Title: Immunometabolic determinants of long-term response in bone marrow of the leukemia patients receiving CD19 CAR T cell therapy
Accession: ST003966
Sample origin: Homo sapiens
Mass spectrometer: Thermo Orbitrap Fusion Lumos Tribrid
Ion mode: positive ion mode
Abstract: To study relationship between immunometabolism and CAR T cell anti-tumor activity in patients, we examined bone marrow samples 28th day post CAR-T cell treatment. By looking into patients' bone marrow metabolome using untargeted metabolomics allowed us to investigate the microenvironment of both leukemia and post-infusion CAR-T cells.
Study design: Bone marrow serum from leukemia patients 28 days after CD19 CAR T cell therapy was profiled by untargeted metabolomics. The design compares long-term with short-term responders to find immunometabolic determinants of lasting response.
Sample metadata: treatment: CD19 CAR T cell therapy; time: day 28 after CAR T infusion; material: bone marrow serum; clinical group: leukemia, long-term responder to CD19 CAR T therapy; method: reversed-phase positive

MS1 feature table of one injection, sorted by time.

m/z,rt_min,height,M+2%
639.4472,9.13,8.9e5,-
581.4057,9.13,8.6e5,-
415.3210,9.14,2.7e6,-
397.3101,9.14,1.8e6,-
112.0179,9.15,4.2e6,-
194.1176,9.15,4.2e6,-
646.4738,9.15,3.3e6,9
515.3664,9.16,1.5e6,-
537.8814,9.16,7.1e5,-
427.1668,9.16,7.1e5,-
285.0945,9.17,2.1e6,-
178.2874,9.17,1.3e6,-
429.1826,9.17,8.2e5,-
617.4343,9.17,7.4e5,-
378.2123,9.19,2.7e6,-
497.2725,9.19,8.1e5,-
439.2692,9.19,6.9e5,-
602.4477,9.20,4.4e6,9
493.3535,9.20,1.7e6,-
492.3168,9.20,1.4e6,-
515.8681,9.20,8.1e5,-
140.9857,9.21,2.6e6,-
540.3660,9.21,1.4e6,-
676.4645,9.21,8.5e5,-
462.8271,9.21,7.1e5,-
558.4213,9.22,4.5e6,7
471.3403,9.22,2.0e6,-
880.6199,9.23,8.0e5,-
112.0179,9.24,5.4e6,-
119.0855,9.24,4.8e6,-
453.1678,9.24,1.6e6,-
281.1384,9.24,1.5e6,-
135.0804,9.24,1.5e6,-
250.1187,9.25,1.9e6,-
178.2878,9.25,1.7e6,-
632.4388,9.25,1.3e6,-
712.4946,9.25,7.0e5,-
332.3313,9.25,4.6e6,-
836.5938,9.25,1.9e6,11
654.4532,9.25,9.9e5,-
209.1900,9.25,8.9e5,-
514.3950,9.26,4.1e6,-
450.3580,9.26,1.8e6,-
449.3273,9.26,1.7e6,-
440.8140,9.26,7.3e5,-
140.9857,9.28,2.8e6,-
588.4133,9.28,2.6e6,-
113.9636,9.28,1.7e6,-
427.3141,9.28,1.7e6,-
313.2376,9.28,1.0e6,-
335.2197,9.28,7.4e5,-
418.8009,9.28,7.2e5,-
610.4269,9.29,1.7e6,-
178.2891,9.30,2.0e6,-
792.5678,9.31,3.6e6,-
727.4996,9.31,8.6e5,-
557.8873,9.31,7.0e5,-
470.3687,9.32,3.4e6,-
140.9857,9.32,2.7e6,-
535.8741,9.33,7.3e5,-
748.5414,9.34,5.4e6,13
544.3873,9.34,3.6e6,-
566.4006,9.34,3.2e6,-
209.1536,9.34,1.0e6,-
728.0020,9.34,6.9e5,-
377.1666,9.35,6.0e6,10
646.2198,9.35,4.1e6,-
645.2210,9.35,3.6e6,-
295.1542,9.35,3.5e6,-
263.1279,9.35,3.3e6,-
281.1383,9.35,2.7e6,-
317.1362,9.35,2.4e6,-
394.0970,9.35,2.3e6,-
683.4738,9.35,2.0e6,-
705.4862,9.35,1.9e6,-
427.1670,9.35,1.7e6,-
249.1486,9.35,1.6e6,-
390.1001,9.35,1.6e6,-
399.1485,9.35,1.2e6,-
394.0711,9.35,9.2e5,-
277.1434,9.35,7.6e5,-
339.1181,9.35,7.2e5,-
704.5156,9.36,6.1e6,-
522.3746,9.36,3.9e6,-
510.3557,9.36,3.8e6,-
227.2007,9.36,1.4e6,-
661.4606,9.38,2.6e6,-
705.9882,9.38,1.1e6,-
513.8611,9.38,1.1e6,-
500.3613,9.39,5.0e6,-
116.9619,9.39,2.9e6,-
522.8760,9.39,2.3e6,-
705.5194,9.39,2.3e6,-
285.0945,9.39,1.3e6,-
357.2790,9.40,2.1e6,-
491.8480,9.40,1.2e6,-
140.9857,9.41,4.0e6,-
525.0342,9.41,7.7e5,-
639.4477,9.42,3.6e6,-
378.2122,9.42,3.1e6,-
149.0597,9.42,1.8e6,-
337.1047,9.42,1.3e6,-
938.6618,9.42,1.1e6,-
406.2437,9.42,9.6e5,-
539.7095,9.42,6.8e5,-
478.3482,9.43,5.2e6,-
617.4344,9.43,4.0e6,-
456.8368,9.43,2.0e6,-
469.8347,9.43,1.5e6,-
358.3680,9.43,1.1e6,-
448.3235,9.43,8.1e5,-
778.5339,9.43,7.4e5,-
554.7193,9.43,7.2e5,-
112.0179,9.44,6.6e6,-
371.3268,9.44,1.1e6,-
616.4631,9.46,6.3e6,8
595.4217,9.46,5.2e6,-
617.9363,9.46,2.6e6,-
894.6355,9.46,2.2e6,15
734.5072,9.46,2.1e6,-
452.3736,9.46,1.4e6,-
288.2536,9.46,1.3e6,-
447.8219,9.46,1.3e6,-
756.5196,9.46,9.7e5,-
586.9084,9.46,8.4e5,-
621.4193,9.46,7.2e5,-
456.3351,9.46,4.2e6,-
458.8132,9.46,9.0e5,-
575.8861,9.46,8.7e5,-
597.8996,9.46,7.9e5,-
628.4058,9.47,1.1e6,-
641.7771,9.47,7.2e5,-
573.4084,9.48,6.6e6,-
850.6094,9.48,4.0e6,16
399.3260,9.48,2.0e6,-
735.0097,9.48,1.4e6,-
425.8089,9.48,1.2e6,-
466.4255,9.49,3.1e6,-
712.4947,9.49,3.0e6,-
564.8953,9.49,1.3e6,-
495.6834,9.49,7.9e5,-
572.4370,9.50,5.9e6,5
640.4788,9.50,3.9e6,-
434.3219,9.50,3.1e6,-
178.2877,9.50,2.2e6,-
553.8730,9.50,1.0e6,-
573.7323,9.50,8.8e5,-
588.7426,9.50,7.8e5,-
264.2687,9.51,2.3e6,-
542.8822,9.51,1.5e6,-
295.2271,9.51,1.1e6,-
242.2017,9.51,7.6e5,-
436.7998,9.51,7.2e5,-
380.2561,9.52,5.2e6,-
690.4812,9.52,4.0e6,-
385.1653,9.52,1.3e6,-
384.1682,9.52,1.0e6,-
596.4521,9.53,1.2e6,-
531.8598,9.53,9.3e5,-
574.0664,9.53,7.7e5,-
659.9558,9.53,7.3e5,-
681.9688,9.53,6.9e5,-
415.3210,9.54,3.1e6,-
476.2780,9.54,1.2e6,-
468.3682,9.54,1.1e6,-
520.8689,9.55,1.8e6,-
529.3821,9.56,6.5e6,-
638.4437,9.56,8.9e5,-
353.2687,9.56,8.6e5,-
668.4687,9.57,4.4e6,-
116.9619,9.57,3.7e6,-
544.7160,9.57,1.3e6,-
529.7059,9.57,1.3e6,-
559.0569,9.57,9.2e5,-
200.2009,9.57,8.1e5,-
263.2005,9.57,7.2e5,-
528.4108,9.58,4.1e6,-
482.3606,9.58,2.5e6,-
223.0638,9.58,1.2e6,-
767.5128,9.58,7.1e5,-
297.0829,9.58,6.8e5,-
498.8558,9.59,2.1e6,-
785.5409,9.59,1.2e6,-
626.9201,9.59,1.1e6,-
996.7030,9.59,1.1e6,-
616.4306,9.59,8.5e5,-
646.4553,9.60,5.8e6,-
115.9640,9.60,3.9e6,-
515.0304,9.60,1.2e6,-
116.0526,9.60,1.2e6,-
607.7546,9.60,6.9e5,-
123.0804,9.61,3.0e6,-
952.6770,9.61,2.4e6,17
312.3629,9.61,2.3e6,-
113.9636,9.61,2.2e6,-
476.8427,9.61,2.2e6,-
530.0403,9.61,1.2e6,-
637.9427,9.61,1.0e6,-
723.4861,9.61,8.9e5,-
724.4937,9.61,8.0e5,-
